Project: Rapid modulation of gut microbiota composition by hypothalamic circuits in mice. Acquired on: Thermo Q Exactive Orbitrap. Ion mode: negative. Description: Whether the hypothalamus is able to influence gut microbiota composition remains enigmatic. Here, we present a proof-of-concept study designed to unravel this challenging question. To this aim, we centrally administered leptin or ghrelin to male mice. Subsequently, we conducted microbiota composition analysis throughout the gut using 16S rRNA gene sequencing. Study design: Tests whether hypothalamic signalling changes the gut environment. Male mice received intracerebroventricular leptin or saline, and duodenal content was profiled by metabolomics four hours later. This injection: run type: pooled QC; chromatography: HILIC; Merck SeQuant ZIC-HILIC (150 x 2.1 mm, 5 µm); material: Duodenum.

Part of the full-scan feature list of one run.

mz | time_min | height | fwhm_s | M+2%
91.002 | 30.11 | 6.5e5 | 64 | -
140.037 | 30.11 | 8.0e4 | 138 | -
225.062 | 30.11 | 3.8e4 | 45 | -
100.005 | 30.11 | 2.9e4 | 23 | -
144.904 | 30.11 | 2.6e4 | 22 | -
514.284 | 30.11 | 2.2e4 | 23 | -
182.998 | 30.16 | 3.7e5 | 109 | -
112.991 | 30.16 | 1.0e5 | 55 | -
263.955 | 30.16 | 3.3e4 | 81 | -
91.021 | 30.16 | 2.8e4 | 26 | -
108.903 | 30.22 | 2.0e5 | 109 | -
140.987 | 30.22 | 1.5e5 | 22 | -
186.043 | 30.22 | 3.0e4 | 48 | -
245.819 | 30.27 | 2.7e4 | 84 | -
164.011 | 30.33 | 3.3e4 | 139 | -
193.088 | 30.33 | 3.3e4 | 32 | -
168.990 | 30.33 | 3.1e4 | 51 | -
91.023 | 30.33 | 2.9e4 | 39 | -
208.845 | 30.33 | 2.9e4 | 23 | -
122.037 | 30.33 | 2.6e4 | 77 | -
132.031 | 30.33 | 2.4e4 | 42 | -
132.993 | 30.38 | 7.5e5 | 35 | -
191.859 | 30.38 | 6.6e4 | 48 | -
229.013 | 30.38 | 6.1e4 | 190 | -
90.989 | 30.38 | 4.3e4 | 58 | -
118.928 | 30.38 | 3.4e4 | 39 | -
183.014 | 30.38 | 2.6e4 | 42 | -
350.126 | 30.38 | 2.1e4 | 19 | -
89.025 | 30.43 | 6.1e5 | 23 | -
72.943 | 30.43 | 1.1e5 | 87 | -
115.041 | 30.43 | 3.9e4 | 32 | -
84.029 | 30.43 | 2.7e4 | 23 | -
112.991 | 30.49 | 9.8e4 | 55 | -
61.986 | 30.49 | 8.7e4 | 65 | -
166.862 | 30.49 | 3.9e4 | 122 | -
213.000 | 30.49 | 3.0e4 | 42 | -
329.923 | 30.49 | 2.2e4 | 35 | -
262.937 | 30.54 | 2.8e4 | 29 | -
130.042 | 30.54 | 2.7e4 | 22 | -
276.970 | 30.54 | 2.2e4 | 19 | -
83.026 | 30.59 | 4.7e5 | 173 | -
183.005 | 30.59 | 1.4e5 | 35 | -
165.043 | 30.59 | 3.3e4 | 71 | -
121.042 | 30.59 | 3.2e4 | 161 | -
94.012 | 30.59 | 2.8e4 | 26 | -
182.960 | 30.59 | 2.5e4 | 58 | -
121.953 | 30.59 | 2.5e4 | 32 | -
181.038 | 30.59 | 2.4e4 | 36 | -
127.053 | 30.59 | 2.2e4 | 32 | -
106.042 | 30.65 | 4.2e4 | 26 | -
112.897 | 30.65 | 3.7e4 | 55 | -
222.903 | 30.65 | 2.9e4 | 39 | -
168.859 | 30.70 | 4.3e4 | 145 | -
174.840 | 30.70 | 3.8e4 | 122 | -
103.041 | 30.70 | 3.5e4 | 48 | -
195.977 | 30.70 | 2.8e4 | 55 | -
91.027 | 30.75 | 1.7e5 | 29 | -
194.924 | 30.75 | 3.3e4 | 32 | -
282.940 | 30.75 | 3.2e4 | 116 | -
119.026 | 30.75 | 2.6e4 | 39 | -
245.947 | 30.75 | 2.5e4 | 29 | -
182.982 | 30.81 | 4.3e5 | 103 | -
112.983 | 30.81 | 8.4e4 | 23 | -
62.001 | 30.81 | 2.2e4 | 23 | -
120.929 | 30.86 | 3.3e4 | 116 | -
144.068 | 30.86 | 2.0e4 | 39 | -
424.177 | 30.86 | 1.9e4 | 23 | -
66.010 | 30.92 | 4.6e5 | 16 | -
137.000 | 30.92 | 5.5e4 | 68 | -
174.888 | 30.92 | 2.2e4 | 23 | -
766.541 | 30.92 | 2.2e4 | 62 | -
62.993 | 30.92 | 2.1e4 | 52 | -
298.156 | 30.97 | 2.5e4 | 20 | -
132.869 | 31.02 | 6.8e5 | 20 | -
146.973 | 31.02 | 4.8e4 | 32 | -
194.083 | 31.02 | 3.8e4 | 16 | -
168.990 | 31.02 | 2.5e4 | 26 | -
183.001 | 31.08 | 1.2e5 | 29 | -
165.031 | 31.08 | 1.1e5 | 122 | -
118.928 | 31.08 | 2.5e4 | 33 | -
146.984 | 31.13 | 2.2e4 | 52 | -
112.991 | 31.19 | 9.8e4 | 91 | -
137.000 | 31.19 | 7.2e4 | 20 | -
162.833 | 31.19 | 3.9e4 | 29 | -
142.930 | 31.19 | 3.0e4 | 23 | -
238.859 | 31.19 | 3.0e4 | 55 | -
123.936 | 31.19 | 2.9e4 | 84 | -
122.895 | 31.19 | 2.9e4 | 29 | -
147.021 | 31.19 | 2.3e4 | 39 | -
82.972 | 31.24 | 4.9e5 | 45 | -
182.973 | 31.24 | 5.8e4 | 65 | -
183.018 | 31.24 | 3.5e4 | 77 | -
173.083 | 31.24 | 2.8e4 | 84 | -
182.957 | 31.24 | 2.4e4 | 20 | -
66.010 | 31.30 | 4.5e5 | 29 | -
183.005 | 31.30 | 1.7e5 | 42 | -
71.014 | 31.30 | 1.4e5 | 65 | -
112.983 | 31.30 | 7.7e4 | 48 | -
228.903 | 31.30 | 4.2e4 | 52 | -
222.896 | 31.30 | 3.5e4 | 78 | -
204.974 | 31.30 | 3.1e4 | 52 | -
179.022 | 31.30 | 2.1e4 | 16 | -
140.037 | 31.35 | 8.3e4 | 87 | -
183.057 | 31.35 | 6.6e4 | 26 | -
225.062 | 31.35 | 3.4e4 | 29 | -
316.910 | 31.35 | 2.6e4 | 58 | -
61.986 | 31.40 | 5.9e4 | 19 | -
181.948 | 31.40 | 2.5e4 | 29 | -
399.275 | 31.40 | 2.3e4 | 19 | -
91.029 | 31.46 | 8.2e4 | 39 | -
220.927 | 31.46 | 4.0e4 | 87 | -
226.979 | 31.46 | 3.6e4 | 149 | -
191.020 | 31.46 | 3.5e4 | 81 | -
142.925 | 31.46 | 3.4e4 | 139 | -
115.041 | 31.46 | 3.1e4 | 90 | -
183.014 | 31.46 | 2.7e4 | 26 | -
174.965 | 31.46 | 2.6e4 | 23 | -
167.047 | 31.46 | 2.5e4 | 16 | -
200.951 | 31.46 | 2.2e4 | 35 | -
132.869 | 31.51 | 8.6e5 | 36 | -
132.993 | 31.51 | 7.7e5 | 49 | -
91.028 | 31.51 | 1.8e5 | 61 | -
129.021 | 31.51 | 8.5e4 | 299 | -
137.000 | 31.51 | 6.7e4 | 39 | -
91.991 | 31.51 | 5.2e4 | 52 | -
276.970 | 31.51 | 3.0e4 | 49 | -
204.932 | 31.51 | 3.0e4 | 71 | -
346.978 | 31.51 | 2.9e4 | 42 | -
245.947 | 31.51 | 2.8e4 | 52 | -
145.863 | 31.51 | 2.8e4 | 26 | -
203.036 | 31.51 | 2.7e4 | 71 | -
137.012 | 31.51 | 2.6e4 | 26 | -
119.026 | 31.51 | 2.5e4 | 48 | -
144.904 | 31.51 | 2.2e4 | 55 | -
91.001 | 31.57 | 5.8e5 | 13 | -
112.983 | 31.57 | 7.7e4 | 13 | -
178.027 | 31.57 | 3.9e4 | 93 | -
168.031 | 31.57 | 3.7e4 | 36 | -
262.975 | 31.57 | 2.8e4 | 32 | -
514.283 | 31.57 | 2.5e4 | 19 | -
142.898 | 31.57 | 2.2e4 | 29 | -
209.834 | 31.62 | 2.8e4 | 32 | -
127.053 | 31.62 | 2.6e4 | 68 | -
182.982 | 31.67 | 4.4e5 | 61 | -
140.987 | 31.67 | 9.7e4 | 55 | -
98.026 | 31.73 | 3.5e4 | 116 | -
181.038 | 31.73 | 2.9e4 | 68 | -
157.013 | 31.73 | 2.7e4 | 39 | -
80.977 | 31.73 | 2.6e4 | 23 | -
90.987 | 31.78 | 2.7e4 | 65 | -
118.994 | 31.78 | 2.2e4 | 45 | -
66.010 | 31.83 | 4.5e5 | 29 | -
162.833 | 31.83 | 3.9e4 | 48 | -
119.950 | 31.83 | 3.9e4 | 19 | -
191.108 | 31.83 | 2.3e4 | 42 | -
172.942 | 31.89 | 6.3e4 | 19 | -
121.953 | 31.89 | 3.7e4 | 52 | -
91.019 | 31.89 | 3.2e4 | 45 | -
211.036 | 31.94 | 2.9e4 | 107 | -
94.017 | 31.94 | 2.7e4 | 23 | -
165.043 | 31.94 | 2.2e4 | 13 | -
89.025 | 31.99 | 6.2e5 | 58 | -
140.987 | 31.99 | 1.1e5 | 61 | -
200.032 | 31.99 | 3.2e4 | 65 | -
160.016 | 31.99 | 2.9e4 | 68 | -
164.892 | 31.99 | 2.9e4 | 64 | -
224.909 | 32.05 | 3.4e4 | 39 | -
62.992 | 32.05 | 2.4e4 | 29 | -
157.884 | 32.05 | 2.3e4 | 55 | -
424.177 | 32.05 | 2.3e4 | 32 | -
173.830 | 32.05 | 2.2e4 | 35 | -
90.981 | 32.10 | 1.7e5 | 29 | -
146.960 | 32.10 | 5.8e4 | 39 | -
123.936 | 32.10 | 2.2e4 | 42 | -
194.925 | 32.16 | 2.8e4 | 55 | -
133.997 | 32.16 | 2.7e4 | 32 | -
157.864 | 32.16 | 2.3e4 | 29 | -
182.982 | 32.21 | 4.3e5 | 48 | -
137.000 | 32.21 | 6.8e4 | 23 | -
132.925 | 32.21 | 2.9e4 | 39 | -
198.809 | 32.21 | 2.5e4 | 45 | -
187.062 | 32.21 | 2.4e4 | 42 | -
82.972 | 32.26 | 4.6e5 | 58 | -
61.990 | 32.26 | 7.2e4 | 19 | -
91.991 | 32.26 | 4.0e4 | 29 | -
114.993 | 32.26 | 3.8e4 | 148 | -
209.067 | 32.32 | 3.4e4 | 97 | -
208.974 | 32.32 | 3.0e4 | 58 | -
63.993 | 32.37 | 9.3e4 | 110 | -
61.990 | 32.42 | 6.3e4 | 39 | -
356.942 | 32.42 | 2.7e4 | 61 | -
112.983 | 32.48 | 8.3e4 | 48 | -
116.037 | 32.48 | 2.2e4 | 19 | -
177.043 | 32.48 | 2.2e4 | 32 | -
228.979 | 32.53 | 8.6e4 | 32 | -
154.882 | 32.53 | 2.1e4 | 19 | -
280.854 | 32.59 | 2.2e4 | 39 | -
91.028 | 32.64 | 1.3e5 | 23 | -
183.058 | 32.64 | 5.8e4 | 23 | -
183.012 | 32.64 | 2.2e4 | 23 | -
157.013 | 32.69 | 2.9e4 | 16 | -
